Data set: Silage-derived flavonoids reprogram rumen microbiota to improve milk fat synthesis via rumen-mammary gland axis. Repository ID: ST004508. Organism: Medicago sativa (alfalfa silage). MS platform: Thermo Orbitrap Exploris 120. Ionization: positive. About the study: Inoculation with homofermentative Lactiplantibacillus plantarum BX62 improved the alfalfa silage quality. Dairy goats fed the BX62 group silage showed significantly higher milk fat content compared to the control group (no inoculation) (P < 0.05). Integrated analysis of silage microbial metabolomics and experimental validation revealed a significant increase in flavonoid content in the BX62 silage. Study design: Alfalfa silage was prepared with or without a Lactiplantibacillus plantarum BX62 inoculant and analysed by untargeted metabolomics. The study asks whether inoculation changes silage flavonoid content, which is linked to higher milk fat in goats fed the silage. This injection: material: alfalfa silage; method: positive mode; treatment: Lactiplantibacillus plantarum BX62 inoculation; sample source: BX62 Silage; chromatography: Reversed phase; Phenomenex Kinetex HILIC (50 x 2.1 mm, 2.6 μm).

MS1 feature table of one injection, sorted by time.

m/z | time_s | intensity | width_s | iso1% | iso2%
534.2608 | 312 | 6.3e6 | 3 | - | -
309.2784 | 312 | 4.6e6 | 5 | 29 | -
727.5549 | 312 | 3.9e6 | 3 | 44 | -
816.6428 | 312 | 3.4e6 | 3 | 54 | -
520.2440 | 312 | 1.7e6 | 3 | - | -
133.8192 | 312 | 1.6e6 | 3 | - | -
369.2995 | 312 | 1.3e6 | 3 | - | -
749.5385 | 312 | 8.5e6 | 3 | 40 | 17
772.6170 | 312 | 4.0e6 | 2 | 39 | -
765.5098 | 312 | 1.5e6 | 3 | - | -
481.3495 | 312 | 1.4e6 | 2 | - | -
613.4816 | 312 | 1.3e6 | 4 | - | -
622.2419 | 313 | 4.9e6 | 5 | - | -
622.2553 | 313 | 3.1e6 | 4 | - | -
801.4214 | 313 | 1.7e6 | 4 | 75 | -
143.9714 | 313 | 1.4e6 | 3 | - | -
337.3099 | 313 | 1.3e6 | 3 | - | -
620.3003 | 313 | 4.5e6 | 3 | - | -
728.5894 | 314 | 4.5e6 | 3 | 49 | -
683.5286 | 314 | 3.8e6 | 4 | 36 | -
721.4880 | 314 | 1.6e6 | 3 | - | -
726.5689 | 314 | 1.4e6 | 2 | - | -
643.2861 | 314 | 1.2e6 | 2 | 57 | -
705.5109 | 314 | 8.9e6 | 3 | 41 | 12
270.2788 | 315 | 7.3e6 | 2 | 22 | -
684.5629 | 315 | 4.7e6 | 3 | 47 | -
316.2840 | 315 | 2.6e6 | 10 | - | -
296.2371 | 315 | 2.3e6 | 3 | - | -
415.3415 | 315 | 1.6e6 | 2 | - | -
830.6201 | 315 | 1.3e6 | 3 | 51 | -
677.4622 | 315 | 1.2e6 | 2 | - | -
661.4849 | 315 | 9.4e6 | 3 | 36 | 9
639.5026 | 315 | 7.2e6 | 3 | 38 | -
409.3826 | 315 | 1.7e6 | 3 | 43 | -
783.4080 | 315 | 1.5e6 | 3 | 67 | -
732.5609 | 316 | 7.8e6 | 4 | 44 | 14
334.3101 | 316 | 4.8e6 | 4 | 26 | -
786.5939 | 316 | 2.1e6 | 3 | 50 | -
713.3307 | 316 | 1.8e6 | 3 | 56 | -
566.4087 | 316 | 1.6e6 | 2 | - | -
411.3257 | 316 | 1.5e6 | 2 | - | -
863.4940 | 316 | 5.9e6 | 2 | 59 | 20
586.5193 | 316 | 4.2e6 | 8 | 43 | -
342.2997 | 316 | 1.5e6 | 3 | - | -
367.3201 | 316 | 1.3e6 | 2 | - | -
617.4593 | 316 | 8.3e6 | 2 | 34 | 10
595.4760 | 316 | 8.3e6 | 2 | 33 | 10
640.5352 | 316 | 5.4e6 | 2 | 38 | 9
296.2944 | 316 | 4.5e6 | 2 | 19 | -
325.3097 | 316 | 4.1e6 | 2 | 23 | -
775.4070 | 316 | 2.7e6 | 4 | 55 | -
457.3307 | 316 | 1.6e6 | 3 | 33 | -
571.4908 | 316 | 1.3e6 | 3 | - | -
747.5229 | 316 | 1.3e6 | 3 | 56 | -
742.5678 | 317 | 3.1e6 | 3 | 54 | -
747.4096 | 317 | 2.9e6 | 3 | 40 | -
549.4085 | 317 | 1.8e6 | 8 | - | -
104.0704 | 317 | 1.5e6 | 16 | - | -
90.0547 | 317 | 1.3e6 | 18 | - | -
363.3255 | 317 | 4.6e6 | 3 | 24 | -
281.2471 | 317 | 1.8e6 | 7 | 24 | -
70.5917 | 317 | 1.3e6 | 1 | - | -
483.4044 | 317 | 1.3e6 | 3 | 31 | -
573.4319 | 318 | 8.3e6 | 3 | 33 | -
351.3255 | 318 | 6.5e6 | 3 | 24 | -
596.5094 | 318 | 5.3e6 | 3 | - | -
745.3961 | 318 | 3.8e6 | 6 | 51 | -
557.4557 | 318 | 2.9e6 | 4 | 39 | -
533.4143 | 318 | 2.6e6 | 4 | 45 | -
703.4964 | 318 | 2.2e6 | 2 | - | -
387.3253 | 318 | 2.0e6 | 3 | 26 | -
698.5411 | 318 | 5.3e6 | 3 | 43 | -
70.5921 | 318 | 2.4e6 | 2 | - | -
681.5138 | 318 | 1.6e6 | 3 | 28 | -
363.2891 | 318 | 1.5e6 | 3 | - | -
537.4113 | 318 | 1.5e6 | 7 | 44 | -
459.3625 | 318 | 1.4e6 | 3 | 47 | -
380.3155 | 318 | 5.6e6 | 4 | 29 | -
443.2946 | 318 | 1.5e6 | 5 | 34 | -
507.4252 | 319 | 7.9e6 | 2 | 33 | 6
654.5149 | 319 | 7.1e6 | 3 | 40 | -
552.4820 | 319 | 6.7e6 | 3 | 35 | -
550.4160 | 319 | 4.7e6 | 5 | - | -
659.4699 | 319 | 2.6e6 | 3 | 45 | -
637.4886 | 319 | 1.9e6 | 3 | 43 | -
550.4671 | 319 | 1.6e6 | 2 | - | -
77.4828 | 320 | 3.6e6 | 2 | - | -
487.3774 | 320 | 1.9e6 | 4 | 34 | -
682.5487 | 320 | 1.7e6 | 3 | 36 | -
77.5943 | 320 | 1.5e6 | 2 | - | -
785.4271 | 320 | 2.6e6 | 6 | 56 | -
992.7459 | 320 | 1.3e6 | 3 | 62 | -
709.3384 | 320 | 7.9e6 | 3 | 50 | -
328.3208 | 320 | 6.3e6 | 3 | 23 | -
801.4215 | 320 | 3.6e6 | 3 | 50 | -
485.3811 | 321 | 9.4e6 | 3 | 28 | -
610.4887 | 321 | 8.1e6 | 3 | 34 | -
463.3990 | 321 | 7.2e6 | 3 | 30 | -
560.5038 | 321 | 6.4e6 | 7 | 30 | -
426.2681 | 321 | 6.1e6 | 2 | 21 | -
331.0809 | 321 | 4.6e6 | 4 | 16 | -
413.3413 | 321 | 3.6e6 | 3 | 29 | -
615.4433 | 321 | 3.0e6 | 3 | 41 | -
447.3837 | 321 | 2.4e6 | 6 | - | -
919.5577 | 321 | 2.1e6 | 5 | 57 | -
638.5210 | 321 | 2.0e6 | 3 | 58 | -
301.0704 | 321 | 1.9e6 | 4 | - | -
721.3955 | 321 | 1.4e6 | 4 | 54 | -
354.3361 | 321 | 1.3e6 | 2 | - | -
506.4426 | 321 | 1.2e6 | 2 | - | -
585.4294 | 321 | 4.4e6 | 10 | 44 | -
609.4876 | 321 | 4.3e6 | 3 | - | -
425.3416 | 321 | 3.7e6 | 3 | 33 | -
891.4325 | 321 | 3.0e6 | 3 | 66 | -
603.4981 | 321 | 2.7e6 | 3 | 42 | -
497.4195 | 321 | 2.4e6 | 3 | - | -
714.6393 | 321 | 2.3e6 | 2 | - | -
682.2202 | 321 | 2.1e6 | 2 | 40 | 61
863.4944 | 321 | 2.1e6 | 3 | 61 | -
354.3001 | 321 | 2.0e6 | 4 | - | -
365.2682 | 321 | 1.9e6 | 5 | - | -
827.5464 | 321 | 1.9e6 | 4 | 68 | -
580.4736 | 321 | 1.9e6 | 3 | - | -
763.4051 | 321 | 1.8e6 | 2 | - | -
305.2469 | 321 | 1.8e6 | 4 | - | -
631.3285 | 321 | 1.7e6 | 3 | 49 | -
521.4200 | 321 | 1.6e6 | 5 | - | -
379.3207 | 321 | 1.6e6 | 5 | - | -
503.4098 | 321 | 1.5e6 | 3 | - | -
435.3471 | 321 | 1.4e6 | 3 | - | -
130.0861 | 321 | 1.4e6 | 13 | - | -
533.2541 | 321 | 1.3e6 | 4 | - | -
601.4823 | 321 | 1.3e6 | 4 | 56 | -
609.2702 | 321 | 1.3e6 | 4 | - | -
565.5665 | 321 | 7.4e6 | 3 | 39 | -
587.5015 | 321 | 6.1e6 | 3 | 43 | -
970.7824 | 321 | 5.2e6 | 3 | 55 | 27
735.4113 | 321 | 4.7e6 | 3 | 53 | -
512.5037 | 321 | 4.7e6 | 6 | 36 | -
597.5091 | 321 | 4.4e6 | 4 | 39 | -
584.4217 | 321 | 4.1e6 | 3 | - | -
595.4918 | 321 | 3.7e6 | 3 | 28 | -
605.5133 | 321 | 3.5e6 | 4 | 46 | -
691.3488 | 321 | 3.5e6 | 3 | 49 | -
509.4193 | 321 | 2.4e6 | 3 | 38 | -
755.5211 | 321 | 2.4e6 | 6 | 29 | -
607.2554 | 321 | 2.1e6 | 4 | 42 | -
887.4944 | 321 | 2.1e6 | 7 | 51 | -
968.7668 | 321 | 2.0e6 | 2 | 60 | -
948.7192 | 321 | 1.9e6 | 3 | 82 | -
423.3623 | 321 | 1.9e6 | 6 | - | -
619.3271 | 321 | 1.7e6 | 3 | - | -
556.4941 | 321 | 1.5e6 | 3 | - | -
650.5716 | 321 | 1.4e6 | 5 | 60 | -
764.6074 | 321 | 1.4e6 | 5 | - | -
681.2124 | 321 | 1.2e6 | 3 | - | -
555.4402 | 322 | 6.9e6 | 3 | 44 | -
566.4626 | 322 | 4.8e6 | 2 | 33 | -
279.2317 | 322 | 4.7e6 | 4 | 20 | -
325.3212 | 322 | 4.4e6 | 2 | 23 | -
347.2580 | 322 | 3.9e6 | 4 | 28 | -
589.5183 | 322 | 3.3e6 | 3 | 48 | -
405.3362 | 322 | 3.3e6 | 3 | 28 | -
389.3415 | 322 | 2.9e6 | 3 | 32 | -
540.5351 | 322 | 2.6e6 | 5 | 37 | -
569.4923 | 322 | 2.4e6 | 3 | - | -
356.3162 | 322 | 2.1e6 | 3 | - | -
381.3362 | 322 | 2.0e6 | 3 | - | -
342.3359 | 322 | 2.0e6 | 2 | - | -
566.4111 | 322 | 1.9e6 | 3 | - | -
344.3516 | 322 | 1.7e6 | 3 | - | -
571.4148 | 322 | 1.7e6 | 2 | - | -
561.4851 | 322 | 1.6e6 | 13 | 58 | -
477.4108 | 322 | 1.6e6 | 3 | - | -
782.5690 | 322 | 1.6e6 | 5 | - | -
439.3574 | 322 | 1.4e6 | 5 | - | -
404.3514 | 322 | 1.3e6 | 3 | - | -
475.3781 | 322 | 1.3e6 | 3 | - | -
594.4891 | 322 | 1.3e6 | 2 | - | -
436.3993 | 322 | 9.3e6 | 3 | 25 | -
441.3546 | 322 | 7.3e6 | 3 | 25 | -
536.5037 | 322 | 6.4e6 | 4 | 35 | -
141.1021 | 322 | 5.7e6 | 19 | - | -
275.2003 | 322 | 5.0e6 | 4 | 22 | -
711.3536 | 322 | 5.0e6 | 3 | 49 | -
277.2160 | 322 | 4.9e6 | 4 | 22 | -
571.4399 | 322 | 4.4e6 | 3 | 42 | -
409.3462 | 322 | 4.0e6 | 4 | 33 | -
293.2107 | 322 | 3.3e6 | 4 | 19 | -
904.6929 | 322 | 3.1e6 | 3 | 65 | -
594.5118 | 322 | 2.6e6 | 3 | - | -
679.3486 | 322 | 2.2e6 | 4 | 51 | -
885.4795 | 322 | 2.1e6 | 6 | 53 | -
461.3623 | 322 | 2.0e6 | 5 | - | -
571.5088 | 322 | 1.8e6 | 3 | 44 | -
474.3790 | 322 | 1.8e6 | 2 | - | -
436.3420 | 322 | 1.8e6 | 2 | 40 | -
803.4364 | 322 | 1.8e6 | 4 | - | -
518.4924 | 322 | 1.8e6 | 3 | 48 | -
872.8071 | 322 | 1.6e6 | 3 | 61 | -
431.3524 | 322 | 1.4e6 | 3 | - | -
553.4993 | 322 | 1.4e6 | 3 | - | -
599.4098 | 322 | 1.4e6 | 7 | - | -
537.4856 | 322 | 1.4e6 | 6 | 49 | -
293.2830 | 322 | 1.4e6 | 3 | - | -
547.2697 | 322 | 1.3e6 | 2 | - | -
471.3833 | 322 | 5.4e6 | 3 | 32 | -
311.2954 | 322 | 5.0e6 | 2 | - | -
585.4873 | 322 | 4.8e6 | 4 | 38 | -
307.2631 | 322 | 4.3e6 | 4 | 20 | -
554.5154 | 322 | 2.2e6 | 4 | - | -
291.1949 | 322 | 2.1e6 | 4 | - | -
371.3151 | 322 | 1.8e6 | 2 | - | -
748.6120 | 322 | 1.8e6 | 5 | 63 | -
618.5093 | 322 | 1.6e6 | 4 | - | -
384.3471 | 322 | 1.3e6 | 2 | - | -
235.1691 | 322 | 1.3e6 | 5 | - | -
621.5085 | 322 | 1.3e6 | 5 | - | -
181.1220 | 322 | 1.3e6 | 6 | - | -
462.4153 | 322 | 1.2e6 | 2 | - | -
791.4367 | 323 | 5.6e6 | 3 | 60 | 14
469.3677 | 323 | 3.4e6 | 3 | 33 | -
691.3857 | 323 | 2.6e6 | 3 | 60 | -
747.6060 | 323 | 2.0e6 | 4 | - | -
887.6708 | 323 | 1.3e6 | 4 | - | -
860.6664 | 323 | 3.8e6 | 3 | 49 | -
619.6137 | 323 | 3.0e6 | 2 | 37 | -
595.1766 | 323 | 2.4e6 | 2 | - | -
505.4264 | 323 | 2.1e6 | 6 | - | -
360.3256 | 323 | 2.1e6 | 2 | - | -
73.9226 | 323 | 1.8e6 | 4 | - | -
527.3913 | 323 | 1.5e6 | 3 | - | -
522.4382 | 323 | 1.3e6 | 2 | - | -
377.3048 | 324 | 7.5e6 | 3 | 24 | -
596.1834 | 324 | 2.6e6 | 2 | 43 | 47
634.5767 | 324 | 2.1e6 | 4 | 49 | -
756.5586 | 324 | 1.9e6 | 7 | 55 | 52
189.0907 | 324 | 1.7e6 | 5 | - | -
658.6342 | 324 | 1.4e6 | 2 | - | -
632.5601 | 324 | 1.3e6 | 5 | - | -
607.5292 | 324 | 9.5e6 | 7 | 42 | 11
578.5144 | 324 | 4.6e6 | 5 | - | -
365.3413 | 324 | 4.0e6 | 3 | 26 | -
549.4522 | 324 | 3.6e6 | 3 | - | -
420.4047 | 324 | 3.3e6 | 3 | 27 | -
531.4401 | 324 | 1.7e6 | 3 | 42 | -
415.3570 | 324 | 1.7e6 | 3 | - | -
392.3735 | 324 | 1.5e6 | 2 | - | -
821.5952 | 324 | 1.4e6 | 3 | 45 | -
397.3289 | 324 | 1.3e6 | 2 | - | -
319.2995 | 324 | 1.3e6 | 3 | - | -
652.5872 | 324 | 1.3e6 | 8 | 50 | -
816.6401 | 324 | 5.1e6 | 2 | 46 | 13
375.3468 | 324 | 3.2e6 | 3 | 28 | -
799.6131 | 324 | 1.5e6 | 3 | - | -
772.6144 | 325 | 5.9e6 | 3 | 44 | 13
611.4675 | 325 | 4.8e6 | 3 | 43 | -
411.3622 | 325 | 3.3e6 | 8 | 27 | -
613.4832 | 325 | 3.0e6 | 5 | 41 | -
627.4627 | 325 | 2.7e6 | 3 | 41 | -
777.4215 | 325 | 2.6e6 | 3 | 50 | -
328.2845 | 325 | 2.2e6 | 4 | 19 | -
755.5869 | 325 | 2.0e6 | 3 | - | -
777.5714 | 325 | 1.9e6 | 3 | 45 | -
579.5201 | 325 | 1.5e6 | 4 | - | -
75.0397 | 325 | 1.4e6 | 1 | - | -
558.4881 | 325 | 1.3e6 | 4 | - | -
377.3202 | 326 | 1.9e6 | 3 | 30 | -
393.3512 | 326 | 1.9e6 | 3 | - | -
713.5101 | 326 | 1.8e6 | 12 | - | -
523.4360 | 326 | 1.9e6 | 4 | - | -
351.2682 | 326 | 8.3e6 | 3 | 27 | -
550.4170 | 326 | 5.7e6 | 5 | - | -
473.3179 | 326 | 2.7e6 | 3 | 34 | -
75.0401 | 326 | 2.4e6 | 3 | - | -
73.7065 | 326 | 1.7e6 | 2 | - | -
533.4149 | 326 | 1.5e6 | 4 | 47 | -
689.5062 | 326 | 1.5e6 | 5 | - | -
805.4893 | 326 | 1.4e6 | 3 | 54 | -
728.5879 | 327 | 5.4e6 | 3 | 41 | 10
575.4673 | 327 | 4.1e6 | 3 | 37 | -
368.3158 | 327 | 2.3e6 | 4 | 23 | -
711.5598 | 327 | 2.0e6 | 3 | 35 | -
733.5453 | 327 | 1.9e6 | 3 | 38 | -
398.3629 | 327 | 1.3e6 | 3 | - | -
73.7068 | 327 | 2.2e6 | 2 | - | -
557.4564 | 327 | 5.9e6 | 4 | 38 | 7
711.4955 | 327 | 2.4e6 | 10 | - | -
353.3414 | 327 | 1.8e6 | 3 | 22 | -
715.5243 | 327 | 1.7e6 | 12 | 54 | -
508.4367 | 327 | 1.3e6 | 3 | 35 | -
797.4642 | 327 | 1.3e6 | 3 | 49 | -
687.4958 | 328 | 9.4e6 | 12 | 40 | -
684.5619 | 328 | 5.7e6 | 3 | 41 | 9
428.3160 | 328 | 5.5e6 | 4 | 34 | -
556.5313 | 328 | 4.1e6 | 3 | 47 | 13
689.5134 | 328 | 2.5e6 | 4 | 38 | -
479.3725 | 328 | 2.3e6 | 3 | 32 | -
667.5351 | 328 | 2.2e6 | 3 | 43 | -
803.4375 | 328 | 1.8e6 | 4 | 52 | -
314.2688 | 328 | 1.8e6 | 4 | 19 | -
603.5356 | 328 | 1.6e6 | 11 | - | -
503.3366 | 328 | 1.6e6 | 11 | 34 | -
441.3938 | 328 | 1.5e6 | 3 | 26 | -
601.5179 | 328 | 1.5e6 | 12 | - | -
712.5959 | 328 | 1.3e6 | 3 | - | -
596.5254 | 328 | 6.0e6 | 3 | 36 | 7
625.3175 | 328 | 3.6e6 | 3 | 48 | -
573.4516 | 328 | 2.5e6 | 4 | 36 | -
582.4887 | 328 | 1.7e6 | 4 | 44 | -
891.5262 | 328 | 1.5e6 | 3 | 56 | -
643.4937 | 328 | 1.3e6 | 4 | 47 | -
377.2838 | 329 | 7.4e6 | 3 | 28 | -
475.3782 | 329 | 5.5e6 | 3 | 26 | -
685.4803 | 329 | 3.3e6 | 12 | 42 | -
413.3784 | 329 | 1.5e6 | 2 | 41 | -
740.5223 | 329 | 1.4e6 | 5 | 43 | -
489.3940 | 329 | 1.2e6 | 3 | - | -
415.3571 | 329 | 2.0e6 | 3 | - | -
416.3642 | 329 | 1.6e6 | 4 | 40 | -
640.5363 | 329 | 5.0e6 | 3 | 36 | 11
623.5083 | 329 | 2.1e6 | 3 | 39 | -
645.4917 | 329 | 1.7e6 | 3 | 36 | -
577.3175 | 330 | 6.5e6 | 2 | 41 | 8
731.4168 | 330 | 4.0e6 | 3 | 49 | -
324.3259 | 330 | 1.7e6 | 3 | 20 | -
555.5145 | 330 | 6.7e6 | 6 | 35 | -
661.5403 | 330 | 3.1e6 | 4 | 52 | -
396.3471 | 330 | 2.9e6 | 3 | 31 | -
96.8422 | 330 | 1.4e6 | 2 | - | -
407.3672 | 331 | 3.8e6 | 2 | 30 | -
714.5095 | 331 | 1.6e6 | 7 | - | -
602.5155 | 331 | 1.4e6 | 6 | - | -
596.5086 | 331 | 4.7e6 | 2 | 41 | 11
419.3155 | 331 | 3.1e6 | 5 | 32 | -
579.4845 | 331 | 2.1e6 | 3 | 32 | -
601.4651 | 331 | 1.8e6 | 3 | 32 | -
624.5413 | 331 | 1.7e6 | 3 | 50 | -
540.4988 | 331 | 1.3e6 | 3 | 40 | -
717.5301 | 331 | 3.4e6 | 3 | 48 | 15
817.4533 | 331 | 2.8e6 | 3 | 51 | 18
684.5280 | 331 | 2.3e6 | 4 | - | -
584.5039 | 332 | 6.7e6 | 4 | 46 | -
685.4367 | 332 | 1.2e6 | 7 | 46 | -
577.4829 | 333 | 8.3e6 | 4 | 38 | -
552.4838 | 333 | 3.7e6 | 3 | 32 | -
73.8293 | 333 | 2.7e6 | 2 | - | -
613.4837 | 333 | 2.7e6 | 4 | 49 | 12
535.4548 | 333 | 1.9e6 | 3 | 39 | -
701.5380 | 333 | 1.9e6 | 4 | 50 | -
580.5146 | 333 | 1.9e6 | 3 | - | -
443.2947 | 333 | 1.8e6 | 3 | 42 | -
557.4367 | 333 | 1.7e6 | 3 | 34 | -
629.4780 | 333 | 1.6e6 | 3 | 41 | -
610.4375 | 333 | 1.3e6 | 3 | 42 | -
871.5262 | 333 | 1.3e6 | 3 | - | -
293.2110 | 333 | 4.4e6 | 10 | 20 | -
279.2316 | 333 | 3.4e6 | 11 | 20 | -
944.7251 | 333 | 1.9e6 | 4 | 64 | -
219.1742 | 333 | 1.8e6 | 9 | - | -
551.4661 | 333 | 1.4e6 | 5 | - | -
750.5589 | 333 | 1.3e6 | 7 | 62 | -
826.5373 | 333 | 1.2e6 | 4 | 58 | 27
73.7178 | 333 | 5.9e6 | 4 | - | -
559.4718 | 333 | 5.2e6 | 4 | 38 | -
778.5158 | 333 | 3.6e6 | 5 | 65 | 28
736.5425 | 333 | 2.1e6 | 6 | 53 | -
841.4891 | 333 | 1.9e6 | 3 | 60 | -
803.5490 | 334 | 3.5e6 | 4 | 49 | 15
764.5730 | 334 | 1.2e6 | 5 | 60 | -
432.3834 | 335 | 4.0e6 | 3 | 24 | -
508.4572 | 335 | 2.7e6 | 2 | 32 | -
491.4304 | 335 | 2.4e6 | 3 | 27 | -
536.4888 | 335 | 1.9e6 | 3 | - | -
513.4129 | 335 | 1.9e6 | 3 | 30 | -
111.1999 | 336 | 1.4e6 | 3 | - | -
96.8425 | 336 | 6.1e6 | 7 | - | -
321.3152 | 336 | 5.0e6 | 3 | 23 | -
96.9539 | 336 | 3.5e6 | 7 | - | -
1024.8294 | 336 | 2.3e6 | 5 | 66 | 38
560.5037 | 336 | 1.8e6 | 5 | 39 | -
583.4736 | 336 | 1.7e6 | 4 | 40 | -
869.4846 | 336 | 1.6e6 | 7 | 69 | 85
595.5320 | 336 | 1.6e6 | 6 | 52 | -
75.0759 | 337 | 3.4e6 | 2 | - | -
447.4038 | 337 | 3.0e6 | 3 | 26 | -
492.4623 | 337 | 1.7e6 | 3 | 37 | -
872.5313 | 337 | 1.7e6 | 8 | - | -
580.5301 | 337 | 1.7e6 | 7 | 35 | -
75.1874 | 337 | 1.6e6 | 2 | - | -
603.4622 | 337 | 1.4e6 | 3 | - | -
464.4309 | 337 | 1.4e6 | 3 | 27 | -
649.6603 | 337 | 2.7e6 | 2 | 47 | -
587.4672 | 337 | 1.8e6 | 4 | 49 | -
575.4677 | 337 | 1.5e6 | 5 | 53 | -
888.5710 | 338 | 7.3e6 | 8 | 29 | -
703.3851 | 338 | 6.6e6 | 3 | 49 | 14
903.5625 | 338 | 6.1e6 | 5 | 64 | 20
677.3696 | 338 | 4.2e6 | 3 | 49 | 10
501.2848 | 338 | 1.6e6 | 11 | - | -
